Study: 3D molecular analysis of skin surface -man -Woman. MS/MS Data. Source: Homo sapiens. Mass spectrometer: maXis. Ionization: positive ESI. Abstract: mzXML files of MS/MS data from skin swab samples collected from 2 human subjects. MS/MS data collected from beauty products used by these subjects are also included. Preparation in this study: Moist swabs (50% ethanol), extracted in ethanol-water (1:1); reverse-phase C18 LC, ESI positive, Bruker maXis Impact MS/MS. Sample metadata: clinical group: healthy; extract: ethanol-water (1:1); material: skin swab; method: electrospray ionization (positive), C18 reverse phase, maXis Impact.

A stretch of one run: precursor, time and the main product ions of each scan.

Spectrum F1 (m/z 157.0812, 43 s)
strong (>30%): 110.0798 112.0259 114.9707 116.9788 128.0491 132.0844 140.1117 141.0934 157.0786
medium (5-30%): 130.1248

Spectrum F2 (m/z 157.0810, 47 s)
strong (>30%): 93.0474 106.9948 110.0681 112.0259 112.9906 116.0401 125.0359 126.0415 131.0002 155.0352 155.0847 155.1071 157.0828
medium (5-30%): 97.0655

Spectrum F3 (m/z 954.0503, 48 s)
strong (>30%): 658.0157 671.7524 790.0038 872.8355 922.0035
medium (5-30%): 241.0463 424.8535 464.9341 548.9093 578.7621 598.7914 695.9822 753.7888 794.9873

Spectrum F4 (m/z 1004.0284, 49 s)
strong (>30%): 351.6996 714.9951 943.9894 944.9906
medium (5-30%): 468.1624 488.1616 529.4971 626.7761 695.9562 770.8606 812.0461 856.9695 928.5648 944.2274

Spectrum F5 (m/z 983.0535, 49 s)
strong (>30%): 383.9545 457.4467 507.9464 511.8740 565.9648 587.8414 646.2360 697.4269 734.9328 802.9133 829.3430 921.9950 923.0062 943.9990

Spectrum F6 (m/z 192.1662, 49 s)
strong (>30%): 102.9477 103.9577 110.9690 120.0792 146.0603 146.9781 148.9850 149.9630 150.0776 150.9712 151.9582 157.0364 173.0410 174.9968

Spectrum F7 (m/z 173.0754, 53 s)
strong (>30%): 91.0522 125.0382 131.0025 132.9113 144.9368 152.9238 155.0005 155.0301 155.1021 158.0029
medium (5-30%): 109.1006 158.1355

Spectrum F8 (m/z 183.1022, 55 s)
strong (>30%): 183.0990
medium (5-30%): 121.1042 125.1384 125.9769 141.9637 143.9587 145.9569 155.0427 165.0874 167.1110 173.8142 177.2205 181.0769 181.1283

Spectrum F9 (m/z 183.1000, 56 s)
strong (>30%): 183.1002
medium (5-30%): 91.0447 97.0303 114.9591 123.0811 125.1095 126.0618 130.9434 141.9648 158.9827 160.1365 166.0605 173.0464 181.0725

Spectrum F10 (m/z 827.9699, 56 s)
strong (>30%): 94.8782 146.9589 227.0075 291.9480 337.9005 349.9257 355.9057 357.9187 358.8794 359.9131 680.0052 711.9710 825.9662 827.9639

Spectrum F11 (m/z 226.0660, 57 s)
strong (>30%): 96.0818 113.9588 124.1386 129.9592 154.0482 182.9515 182.9838 183.1157 183.9866 184.9569 191.1488 199.0126 209.0799 211.0123

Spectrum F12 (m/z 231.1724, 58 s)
strong (>30%): 96.0448 111.0193 118.0857 155.1171 174.9890 183.1157 190.9728 192.1765 214.1518 228.1181 229.0161 229.0629 229.1212 231.1689
